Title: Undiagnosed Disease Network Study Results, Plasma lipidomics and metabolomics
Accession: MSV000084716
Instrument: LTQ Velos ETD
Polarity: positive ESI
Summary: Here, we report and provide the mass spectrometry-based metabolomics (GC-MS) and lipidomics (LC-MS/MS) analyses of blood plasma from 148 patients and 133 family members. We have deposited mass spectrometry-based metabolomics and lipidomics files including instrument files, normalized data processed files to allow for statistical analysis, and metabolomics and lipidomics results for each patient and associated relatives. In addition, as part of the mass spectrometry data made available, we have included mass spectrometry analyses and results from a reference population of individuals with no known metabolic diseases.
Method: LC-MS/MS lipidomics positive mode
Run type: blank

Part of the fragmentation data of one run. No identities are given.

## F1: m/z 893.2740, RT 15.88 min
# Peak m/z	Intensity
427.1880	34
489.9659	56
757.0013	100
763.2894	41
808.4226	42
834.7476	36
857.4636	59
861.6658	39
874.7285	34
875.5186	54

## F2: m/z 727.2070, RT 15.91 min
# Peak m/z	Intensity
308.9470	37
591.1318	62
597.3944	38
641.5682	46
642.2698	100
643.1209	40
667.2225	46
708.5963	63
709.5281	96
718.1268	46

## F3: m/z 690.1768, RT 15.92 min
# Peak m/z	Intensity
223.0635	43
225.0588	35
281.0508	26
283.0481	43
301.0580	29
355.0702	29
356.0701	38
357.0673	100
358.0674	46
359.0643	43

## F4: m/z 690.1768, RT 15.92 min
# Peak m/z	Intensity
355.0712	31
356.0939	33
357.0752	100
358.0789	41
359.0711	54
371.0774	21
372.0742	26
373.0861	83
374.1186	34
375.0810	39

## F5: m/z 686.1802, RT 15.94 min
# Peak m/z	Intensity
223.0636	54
225.0427	16
266.9987	9
281.0509	50
285.0096	15
299.0614	30
341.0173	13
355.0696	100
359.0285	8
429.0881	16

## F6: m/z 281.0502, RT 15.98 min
# Peak m/z	Intensity
123.0550	15
150.9968	12
205.0634	13
206.0936	32
207.1411	49
221.1526	12
223.1417	12
235.2955	15
245.2355	19
263.2632	100

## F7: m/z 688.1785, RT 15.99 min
# Peak m/z	Intensity
223.0636	78
225.0555	27
281.0513	58
282.0512	26
283.0482	40
299.0609	38
301.0589	27
355.0694	90
356.0704	45
357.0673	100

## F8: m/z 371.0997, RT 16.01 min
# Peak m/z	Intensity
133.0863	4
149.0444	8
223.0944	3
266.9987	64
268.9774	4
281.0516	10
285.0095	100
299.0613	6
339.0389	3
355.0695	83

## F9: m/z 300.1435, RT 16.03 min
# Peak m/z	Intensity
165.9074	10
168.0514	10
199.1180	13
223.2558	11
228.1867	10
240.0506	30
259.1052	18
267.0210	14
283.2428	100
284.1561	16

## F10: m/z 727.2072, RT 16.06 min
# Peak m/z	Intensity
591.2214	35
640.8655	28
641.8130	44
643.1915	34
666.6864	27
667.4922	49
669.3431	26
708.6924	56
709.6711	100
710.7189	65

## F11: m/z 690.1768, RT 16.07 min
# Peak m/z	Intensity
223.0629	62
224.0632	27
225.0595	45
281.0503	35
283.0484	47
355.0694	33
356.0695	33
357.0673	100
358.0671	39
359.0639	36

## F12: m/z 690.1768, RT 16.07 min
# Peak m/z	Intensity
354.9937	32
356.0224	22
356.9971	100
357.9929	46
358.9720	36
371.0039	17
372.0160	32
372.9981	85
374.0284	31
375.0876	35

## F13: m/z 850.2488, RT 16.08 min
# Peak m/z	Intensity
281.0045	19
354.9313	94
370.9341	28
429.0255	24
444.9971	35
502.9810	30
518.9825	14
576.8441	24
814.0784	22
815.0046	100

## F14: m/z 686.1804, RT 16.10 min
# Peak m/z	Intensity
223.0636	63
225.0426	19
266.9984	10
281.0508	60
285.0096	15
299.0612	39
341.0177	14
355.0695	100
359.0287	10
429.0880	19

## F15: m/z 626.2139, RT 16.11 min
# Peak m/z	Intensity
223.0634	34
225.0426	10
266.9985	14
281.0506	30
285.0094	20
299.0611	19
341.0172	21
355.0692	100
359.0278	14
429.0878	7

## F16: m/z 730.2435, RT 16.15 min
# Peak m/z	Intensity
149.0445	12
223.0638	13
266.9986	15
281.0506	29
285.0092	24
299.0611	19
341.0165	59
355.0696	100
359.0279	34
429.0867	22

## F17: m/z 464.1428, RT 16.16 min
# Peak m/z	Intensity
147.0652	7
149.0445	20
151.0418	9
341.0176	19
342.0176	16
343.0150	100
359.0292	9
360.0290	11
361.0259	63
431.0860	33

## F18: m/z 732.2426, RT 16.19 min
# Peak m/z	Intensity
355.1298	10
357.0470	17
373.1093	12
429.0804	35
430.0960	28
431.0479	83
447.2058	20
653.1103	12
667.9022	17
669.0223	100

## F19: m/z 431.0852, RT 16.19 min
# Peak m/z	Intensity
340.9673	15
341.9893	17
342.9696	100
359.0057	2
359.9910	3
360.9449	15

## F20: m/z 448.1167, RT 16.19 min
# Peak m/z	Intensity
149.0446	27
150.0431	11
151.0414	15
327.9834	9
342.0182	22
343.0151	45
344.0151	100
360.0286	18
361.0255	32
362.0257	67

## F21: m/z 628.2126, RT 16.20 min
# Peak m/z	Intensity
223.0631	45
281.0505	26
283.0482	28
285.0102	21
299.0604	17
343.0182	20
355.0693	73
356.0711	35
357.0671	100
361.0314	18

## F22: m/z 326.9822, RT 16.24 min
# Peak m/z	Intensity
310.9643	1
311.9598	1
326.9843	100

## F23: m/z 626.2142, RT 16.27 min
# Peak m/z	Intensity
223.0637	31
225.0431	8
266.9989	11
281.0510	27
285.0092	20
299.0618	18
341.0179	20
355.0696	100
359.0288	11
371.1010	7

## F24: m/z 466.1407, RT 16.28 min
# Peak m/z	Intensity
158.0788	13
182.9823	14
184.0978	13
343.0106	58
344.0135	32
345.0130	100
361.0230	21
362.0289	19
363.0241	62
433.0815	51

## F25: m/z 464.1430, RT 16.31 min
# Peak m/z	Intensity
149.0440	14
285.6912	8
324.9758	9
325.9658	8
341.0096	20
342.0189	11
343.0144	100
360.0303	13
361.0262	55
431.0869	28

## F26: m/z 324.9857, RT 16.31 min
# Peak m/z	Intensity
99.1030	14
111.1513	13
178.9261	14
193.1807	20
212.2518	25
213.2530	11
239.7652	13
279.2655	18
307.2451	100
308.0419	22

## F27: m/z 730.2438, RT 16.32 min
# Peak m/z	Intensity
281.0486	38
285.0106	24
299.0666	18
324.9676	21
341.0160	57
342.0069	18
355.0702	100
359.0271	29
415.0486	19
544.8278	17

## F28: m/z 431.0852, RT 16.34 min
# Peak m/z	Intensity
147.0656	10
149.0447	27
151.0414	9
341.0173	17
342.0174	14
343.0151	100
359.0279	10
360.0288	10
361.0258	66
431.0852	9

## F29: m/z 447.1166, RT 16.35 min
# Peak m/z	Intensity
149.0448	26
150.0438	12
151.0415	16
327.9828	8
342.0176	27
343.0156	47
344.0151	100
360.0298	18
361.0261	29
362.0259	70

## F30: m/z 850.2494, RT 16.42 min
# Peak m/z	Intensity
281.0774	18
355.1189	84
371.1451	31
429.0281	23
445.1284	33
502.9924	24
576.9246	17
765.1863	18
813.9918	22
815.1561	100

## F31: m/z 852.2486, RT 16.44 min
# Peak m/z	Intensity
355.0746	28
356.0480	23
357.0266	26
370.9401	16
431.2253	11
505.1391	13
791.7970	11
816.2725	28
817.1131	100
834.6630	12

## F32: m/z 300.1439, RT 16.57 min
# Peak m/z	Intensity
128.1413	10
143.0221	8
168.0396	8
176.1221	9
237.8643	29
239.9717	15
254.0490	12
258.2365	14
282.2316	25
283.2279	100

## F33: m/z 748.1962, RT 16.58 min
# Peak m/z	Intensity
149.0447	25
223.0636	53
225.0425	22
281.0508	64
285.0096	26
299.0612	40
341.0172	28
355.0693	100
415.0369	18
460.9519	29

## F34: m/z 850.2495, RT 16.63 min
# Peak m/z	Intensity
280.9772	14
355.0729	93
371.0416	27
429.0566	17
444.9755	26
503.1318	27
577.0718	21
814.0849	22
815.1279	100
832.4503	13

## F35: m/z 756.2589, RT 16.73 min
# Peak m/z	Intensity
277.1273	21
355.1165	23
371.0528	27
429.0469	100
445.0679	26
650.1257	11
651.1042	63
671.2317	17
720.4803	20
721.2828	29

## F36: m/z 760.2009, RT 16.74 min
# Peak m/z	Intensity
223.0636	22
225.0426	12
266.9985	16
281.0508	30
285.0093	28
299.0613	19
341.0172	29
355.0695	100
359.0280	18
429.0883	10

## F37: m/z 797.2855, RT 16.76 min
# Peak m/z	Intensity
91.8680	18
227.2003	100
251.7861	22
391.2822	21
439.0042	19
493.3178	19
498.6556	21
544.4022	25
668.9312	20
779.0375	19

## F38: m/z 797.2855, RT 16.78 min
# Peak m/z	Intensity
227.1730	50
667.4087	31
711.9453	59
712.7880	70
734.5785	98
737.5870	49
739.3771	67
778.5004	68
779.5653	100
780.6791	42

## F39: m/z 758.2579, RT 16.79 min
# Peak m/z	Intensity
149.0453	9
184.0730	100
225.0435	9
281.0511	23
299.0614	10
341.0228	9
355.0705	22
415.0390	12
528.6129	7
719.8515	7

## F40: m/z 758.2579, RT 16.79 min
# Peak m/z	Intensity
355.0208	23
428.9785	45
431.0866	67
502.9865	34
652.3073	23
653.0513	59
672.9471	30
722.9763	100
739.6701	29
740.6526	32

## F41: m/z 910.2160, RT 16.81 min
# Peak m/z	Intensity
281.0484	13
341.0181	18
355.0468	63
371.0624	14
429.0423	100
503.1979	16
649.4966	28
650.4819	16
653.0573	24
875.0405	21

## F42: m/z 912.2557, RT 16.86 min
# Peak m/z	Intensity
281.0349	15
340.9971	22
355.0229	55
356.0173	26
357.0363	39
371.0448	14
429.0093	100
430.0187	51
430.9978	89
875.0035	16

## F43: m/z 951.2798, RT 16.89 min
# Peak m/z	Intensity
370.2322	44
865.5565	87
866.6480	100
887.9774	54
890.6451	42
891.5474	49
892.8383	40
915.6432	64
932.7591	45
933.7033	82

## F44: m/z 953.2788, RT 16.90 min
# Peak m/z	Intensity
370.1497	49
573.3527	80
633.1659	47
665.3410	84
817.3737	53
868.3454	100
893.4561	62
911.2215	69
934.8525	99
935.7490	73

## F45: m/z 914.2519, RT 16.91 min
# Peak m/z	Intensity
343.0434	18
355.0421	25
356.1000	26
357.0596	49
428.9827	38
430.0609	39
431.1107	100
432.0915	48
433.1057	36
879.1741	31

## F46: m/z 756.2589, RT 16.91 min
# Peak m/z	Intensity
207.0319	47
225.0425	100
277.1096	43
299.0576	9
341.0175	21
355.0679	43
357.1453	11
359.0261	12
670.9914	12
689.0065	11

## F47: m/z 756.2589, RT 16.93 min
# Peak m/z	Intensity
277.0337	19
355.0041	12
371.0991	9
429.0218	71
445.0813	15
650.5121	8
651.1740	20
671.1739	5
719.8316	16
721.0488	100

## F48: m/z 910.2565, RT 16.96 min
# Peak m/z	Intensity
281.0265	9
341.0037	17
354.9717	55
371.0064	10
428.9841	100
445.0198	8
502.9709	16
649.4103	13
872.8562	9
874.9981	26

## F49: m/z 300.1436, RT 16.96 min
# Peak m/z	Intensity
125.0189	23
159.1173	17
168.1344	25
200.0580	25
215.1946	20
240.2129	14
243.1682	23
256.2570	16
282.2567	62
283.2354	100

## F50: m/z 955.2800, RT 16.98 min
# Peak m/z	Intensity
600.5453	27
603.3588	22
819.3328	30
869.4003	43
870.4598	100
895.3290	39
919.0662	28
920.7070	22
937.6479	42
938.5522	32

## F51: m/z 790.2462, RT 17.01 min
# Peak m/z	Intensity
149.0447	18
223.0638	15
237.0791	67
281.0508	37
285.0094	26
299.0616	24
341.0173	45
355.0697	100
359.0285	27
429.0884	14

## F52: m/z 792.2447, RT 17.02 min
# Peak m/z	Intensity
237.0790	99
239.0754	31
281.0505	45
285.0091	32
299.0610	27
341.0167	48
355.0691	100
356.0692	50
357.0666	88
359.0255	29

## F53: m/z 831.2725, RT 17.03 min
# Peak m/z	Intensity
411.2662	30
657.2006	33
685.7303	47
746.1149	100
771.6248	32
772.9619	29
801.1414	35
812.8162	66
813.6834	68
822.1223	86

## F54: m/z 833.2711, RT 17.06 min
# Peak m/z	Intensity
282.2103	72
355.2175	62
587.5298	50
593.1339	52
717.3970	60
742.7431	51
747.8439	100
757.5374	48
786.0505	87
815.6776	83

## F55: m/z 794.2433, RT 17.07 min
# Peak m/z	Intensity
431.0284	28
433.1241	20
447.1221	26
504.1624	23
505.0599	43
506.0831	48
507.0163	53
744.4011	41
745.1173	100
759.1217	38

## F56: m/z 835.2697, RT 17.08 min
# Peak m/z	Intensity
355.9866	22
432.2800	21
562.1238	21
750.0654	54
752.9454	23
775.7951	40
776.9695	33
816.9201	44
817.6635	100
818.5987	56

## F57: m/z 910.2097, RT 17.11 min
# Peak m/z	Intensity
149.0446	33
221.0829	26
281.0513	27
283.0185	100
341.0164	32
355.0678	40
359.0291	24
400.9847	34
460.9488	25
475.0025	45

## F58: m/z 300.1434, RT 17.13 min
# Peak m/z	Intensity
139.0262	12
212.1865	16
223.0543	14
225.0518	18
233.1833	13
240.1778	33
252.0155	13
259.0718	23
282.1195	87
283.2706	100

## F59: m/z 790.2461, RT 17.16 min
# Peak m/z	Intensity
149.0447	16
223.0634	16
237.0792	72
266.9983	16
281.0509	37
285.0092	21
299.0611	29
341.0169	52
355.0693	100
359.0276	25

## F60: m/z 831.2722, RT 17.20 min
# Peak m/z	Intensity
694.9866	37
745.9427	65
747.0958	45
756.9194	38
771.0643	95
771.9542	58
772.9018	45
773.6859	27
812.6382	76
813.4677	100

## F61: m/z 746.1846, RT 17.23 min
# Peak m/z	Intensity
223.0635	37
225.0427	17
266.9988	18
281.0509	45
285.0094	25
299.0614	28
341.0175	19
355.0694	100
359.0281	12
400.9848	12

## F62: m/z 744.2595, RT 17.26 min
# Peak m/z	Intensity
354.9877	18
370.9340	11
428.9818	100
430.0303	6
430.9988	13
444.9689	17
651.0549	9
653.0931	14
666.9299	57
709.1480	12

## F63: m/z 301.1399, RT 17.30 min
# Peak m/z	Intensity
109.0893	5
155.1721	5
171.0677	10
187.0767	6
213.0557	9
240.2805	100
255.3177	10
260.1260	5
283.3013	36
285.2510	8

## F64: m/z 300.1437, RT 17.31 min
# Peak m/z	Intensity
137.1235	34
194.1354	7
212.1540	10
215.0134	10
255.1123	20
258.0648	16
272.3362	24
281.2675	9
282.1883	46
283.2381	100

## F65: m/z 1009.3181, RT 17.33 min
# Peak m/z	Intensity
665.4316	21
744.8281	21
873.5135	23
916.8474	33
924.0926	45
924.7679	83
951.4076	34
990.7102	24
991.7280	100
992.6887	33

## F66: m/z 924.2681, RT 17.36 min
# Peak m/z	Intensity
149.0446	16
223.0631	12
225.0425	11
266.9987	17
281.0507	31
285.0092	29
299.0612	22
341.0170	44
355.0692	100
359.0280	34

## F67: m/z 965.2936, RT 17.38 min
# Peak m/z	Intensity
358.4174	22
614.3815	35
743.4310	38
748.4821	40
820.6317	31
835.6790	58
863.1857	23
905.6357	38
947.6071	100
948.8754	17

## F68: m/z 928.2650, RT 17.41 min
# Peak m/z	Intensity
355.0471	15
356.0624	18
357.0480	32
429.0707	18
430.0687	25
431.0534	46
432.1326	26
433.1688	16
892.2468	20
893.1303	100

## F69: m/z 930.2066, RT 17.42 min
# Peak m/z	Intensity
431.1573	29
432.1752	29
433.0535	20
895.0627	100

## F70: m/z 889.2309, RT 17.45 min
# Peak m/z	Intensity
281.0969	8
341.0559	30
355.2027	41
414.8978	8
428.9009	100
637.3546	8
733.3256	8
759.3259	7
859.3126	16
870.6635	18

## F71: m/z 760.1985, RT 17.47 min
# Peak m/z	Intensity
223.0635	46
225.0426	15
266.9986	13
281.0508	50
285.0093	21
299.0612	29
341.0171	24
355.0694	100
359.0283	16
429.0879	14

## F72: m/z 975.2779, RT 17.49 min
# Peak m/z	Intensity
356.9740	32
541.2992	28
648.8771	29
753.1596	26
888.0919	35
890.0517	100
915.3643	36
918.2241	31
945.2767	31
956.8040	58

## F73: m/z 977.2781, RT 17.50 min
# Peak m/z	Intensity
340.9789	63
637.0870	57
697.6186	28
708.9093	30
742.3284	25
892.0341	100
895.4608	27
917.4526	60
959.6990	41
960.5458	35

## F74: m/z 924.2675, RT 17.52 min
# Peak m/z	Intensity
149.0446	17
223.0630	14
266.9981	19
281.0505	36
285.0095	34
299.0622	18
341.0174	49
355.0692	100
359.0289	35
429.0868	12

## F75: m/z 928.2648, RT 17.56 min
# Peak m/z	Intensity
355.0906	10
355.9885	11
356.9768	18
373.1555	9
429.0687	15
430.0451	16
430.9818	30
431.9819	15
433.0983	15
892.9061	100

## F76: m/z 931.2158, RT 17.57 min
# Peak m/z	Intensity
432.1247	54
896.2070	100

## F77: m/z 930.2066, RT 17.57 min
# Peak m/z	Intensity
355.0391	17
357.0580	24
429.0966	17
431.0800	41
432.1600	27
433.0627	42
893.3317	17
894.4432	30
895.1589	100
915.9297	19

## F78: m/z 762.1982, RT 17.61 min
# Peak m/z	Intensity
223.0635	75
225.0457	28
281.0507	55
283.0480	27
285.0094	26
299.0611	42
341.0166	23
355.0694	100
356.0700	49
357.0670	92

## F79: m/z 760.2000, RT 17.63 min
# Peak m/z	Intensity
223.0636	46
225.0427	16
266.9988	13
281.0509	45
285.0095	23
299.0614	28
341.0173	25
355.0696	100
359.0282	15
429.0881	13

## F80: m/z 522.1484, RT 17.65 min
# Peak m/z	Intensity
147.0656	15
149.0448	43
221.0843	14
281.0511	100
299.0616	62
326.9657	12
341.0174	14
344.9763	13
359.0285	9
415.0367	44

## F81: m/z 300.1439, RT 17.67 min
# Peak m/z	Intensity
195.2389	42
202.0905	31
226.1928	16
240.2506	26
245.0179	18
258.1289	41
268.1312	25
269.0170	16
282.2186	100
283.1595	98

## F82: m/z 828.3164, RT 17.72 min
# Peak m/z	Intensity
340.9536	8
354.9352	22
429.0543	100
445.0683	7
650.9767	8
665.2509	4
666.3808	10
667.1387	47
742.9001	4
810.6639	5

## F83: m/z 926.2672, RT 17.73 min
# Peak m/z	Intensity
355.0071	28
356.1429	22
357.0114	31
370.9545	26
429.0297	54
430.1130	34
431.0291	50
889.4512	19
890.5112	25
891.1334	100

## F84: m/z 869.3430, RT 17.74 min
# Peak m/z	Intensity
654.4272	26
683.6125	17
739.4628	27
767.3365	14
784.0314	86
787.0656	15
792.0509	17
809.5135	46
851.4346	100
855.7042	21

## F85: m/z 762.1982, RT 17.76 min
# Peak m/z	Intensity
223.0635	73
225.0452	25
281.0508	62
282.0514	22
283.0480	34
285.0095	35
299.0608	37
355.0695	100
356.0699	53
357.0670	92

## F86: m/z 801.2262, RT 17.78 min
# Peak m/z	Intensity
685.4398	32
715.3744	36
716.1492	100
740.8883	28
741.6078	63
765.1146	29
765.7487	26
770.5895	23
782.7073	96
783.5421	67

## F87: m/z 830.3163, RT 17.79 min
# Peak m/z	Intensity
355.0777	14
429.1388	50
430.0645	36
431.0208	80
668.9608	100
744.7482	13
770.0619	14
772.5592	20
812.0724	16
812.8621	27

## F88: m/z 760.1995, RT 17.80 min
# Peak m/z	Intensity
223.0635	43
225.0426	16
266.9987	13
281.0508	49
285.0093	24
299.0612	30
341.0172	16
355.0694	100
359.0282	10
429.0882	11

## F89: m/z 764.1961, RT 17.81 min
# Peak m/z	Intensity
223.0636	43
225.0570	26
281.0509	34
283.0480	39
301.0586	25
355.0698	40
356.0700	39
357.0672	100
358.0683	35
359.0636	32

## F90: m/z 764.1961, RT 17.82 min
# Peak m/z	Intensity
355.0408	34
356.0665	43
357.0533	88
358.0341	38
359.0610	32
371.0776	39
372.0786	31
373.0802	100
374.0991	37
375.0535	35

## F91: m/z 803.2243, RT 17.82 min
# Peak m/z	Intensity
413.3271	96
464.1469	28
702.6231	32
715.7974	33
729.4963	52
739.4283	26
742.5035	24
743.5897	44
784.6440	29
785.5720	100

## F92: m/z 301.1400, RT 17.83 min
# Peak m/z	Intensity
138.1838	11
156.9670	8
170.9419	15
240.2070	100
241.0435	26
245.0768	13
255.2259	31
269.1495	10
283.2253	30
284.2379	12

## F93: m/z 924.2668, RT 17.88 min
# Peak m/z	Intensity
281.0059	15
340.9249	16
354.9535	81
371.0323	26
428.9750	100
444.9915	45
502.9620	16
519.0430	25
888.3966	23
889.0812	77

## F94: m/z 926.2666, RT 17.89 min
# Peak m/z	Intensity
354.9979	82
356.0816	32
356.9909	34
371.1152	24
429.0239	64
430.0822	30
431.0751	64
447.0922	29
890.3912	53
891.1498	100

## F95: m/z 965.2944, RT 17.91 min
# Peak m/z	Intensity
411.1251	27
412.1429	33
485.1013	34
708.1923	27
879.8092	51
880.6949	37
929.5537	26
930.3032	30
947.7549	100
948.7661	23

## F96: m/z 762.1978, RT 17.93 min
# Peak m/z	Intensity
223.0635	65
225.0476	23
281.0511	50
282.0505	22
283.0479	27
285.0096	30
299.0610	32
355.0697	100
356.0701	50
357.0673	75

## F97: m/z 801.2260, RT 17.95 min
# Peak m/z	Intensity
467.2610	21
563.0173	17
713.7196	19
716.0889	45
741.8052	46
743.2934	16
764.8582	24
782.7342	100
783.6122	82
784.5231	16

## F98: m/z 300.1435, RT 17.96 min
# Peak m/z	Intensity
109.1334	7
143.8243	19
185.0846	9
204.9769	11
210.2676	13
261.1346	13
268.2081	22
282.2057	45
283.1585	100
285.0051	12

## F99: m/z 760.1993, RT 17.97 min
# Peak m/z	Intensity
223.0636	44
225.0427	18
266.9986	14
281.0509	47
285.0094	24
299.0614	31
341.0176	13
355.0695	100
359.0285	9
429.0880	10

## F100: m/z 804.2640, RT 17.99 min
# Peak m/z	Intensity
149.0446	21
223.0633	20
225.0425	14
266.9980	19
281.0504	45
285.0090	30
299.0609	32
341.0172	49
355.0693	100
359.0283	40

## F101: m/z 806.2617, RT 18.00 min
# Peak m/z	Intensity
149.0448	32
281.0510	61
285.0095	38
299.0619	43
341.0170	50
343.0154	34
355.0698	100
356.0699	59
357.0671	88
359.0284	38

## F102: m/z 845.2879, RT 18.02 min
# Peak m/z	Intensity
687.3724	38
731.5506	28
759.9313	96
785.6484	72
802.7130	33
808.9425	56
810.1800	40
826.6840	87
827.4301	100
828.0621	40

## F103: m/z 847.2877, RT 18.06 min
# Peak m/z	Intensity
512.9664	36
670.5688	43
759.7097	31
761.7536	100
787.0239	46
803.3057	38
811.4652	38
815.7009	45
829.6737	62
830.3531	78

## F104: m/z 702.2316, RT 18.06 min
# Peak m/z	Intensity
223.0635	34
281.0509	41
283.0481	24
285.0092	32
299.0607	26
341.0174	22
343.0151	32
355.0696	96
356.0700	52
357.0670	100

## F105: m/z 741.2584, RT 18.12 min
# Peak m/z	Intensity
634.1555	13
653.4857	19
655.6370	19
656.2527	12
656.9225	13
678.0016	14
681.5729	17
722.5769	25
723.5538	100
724.4233	30

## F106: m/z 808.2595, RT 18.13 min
# Peak m/z	Intensity
356.9686	23
431.0292	28
446.8577	20
504.1006	19
504.9887	66
506.0454	45
507.0228	60
743.6021	20
744.4552	46
745.1777	100

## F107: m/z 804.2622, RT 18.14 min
# Peak m/z	Intensity
149.0448	18
223.0639	12
266.9990	13
281.0505	44
285.0098	20
299.0611	31
341.0171	46
355.0693	100
359.0277	26
429.0877	14

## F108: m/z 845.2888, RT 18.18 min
# Peak m/z	Intensity
757.5227	29
759.6171	21
760.9717	25
782.5521	30
784.7236	27
785.7604	33
786.8965	19
823.5183	24
826.6249	100
827.6260	40

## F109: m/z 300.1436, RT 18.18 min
# Peak m/z	Intensity
106.1007	20
112.9579	20
167.9816	20
179.0178	24
211.1277	37
222.7861	22
240.0038	50
258.2231	17
282.0633	82
282.8946	100

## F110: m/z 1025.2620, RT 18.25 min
# Peak m/z	Intensity
691.2245	42
763.5995	21
889.0367	53
938.7122	27
940.1251	100
961.0989	24
980.6443	31
990.9763	21
1007.9252	79
1016.0148	20

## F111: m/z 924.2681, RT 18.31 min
# Peak m/z	Intensity
341.0216	18
355.0818	46
356.0986	24
371.0618	18
372.1075	19
429.0555	63
430.0438	48
888.9157	16
890.0374	100
907.6386	24

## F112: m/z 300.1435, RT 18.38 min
# Peak m/z	Intensity
112.0603	28
129.9828	22
222.9043	22
236.9788	28
240.0862	38
244.9259	21
265.1724	19
271.9476	25
282.0851	88
283.1203	100

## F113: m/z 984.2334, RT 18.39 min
# Peak m/z	Intensity
429.0428	66
430.1078	70
637.0953	50
654.0897	83
712.0516	58
728.1319	100
900.2764	66
925.4855	47
950.0716	65
967.8292	42

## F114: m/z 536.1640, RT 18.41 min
# Peak m/z	Intensity
147.0656	16
149.0448	47
221.0843	14
223.0637	11
281.0511	100
299.0615	63
326.9657	13
341.0176	16
344.9763	14
415.0368	52

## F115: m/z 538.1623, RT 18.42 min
# Peak m/z	Intensity
147.0654	30
149.0447	76
281.0509	91
282.0513	41
283.0481	100
299.0612	58
300.0616	28
301.0586	71
343.0152	23
417.0343	95

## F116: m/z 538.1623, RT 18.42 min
# Peak m/z	Intensity
280.9887	9
282.0050	5
282.9855	12
298.9045	2
300.9966	2
504.3061	4
505.0153	40
520.9933	100

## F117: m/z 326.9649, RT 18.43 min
# Peak m/z	Intensity
123.0728	22
133.0865	37
137.0509	36
197.1217	37
251.0314	100
267.2172	48
284.1905	30
295.2432	32
308.1793	93
309.2489	68

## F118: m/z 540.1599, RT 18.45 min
# Peak m/z	Intensity
149.0447	53
151.0415	38
281.0510	31
282.0517	27
283.0482	100
284.0482	34
285.0451	39
301.0586	66
303.0555	29
419.0323	71
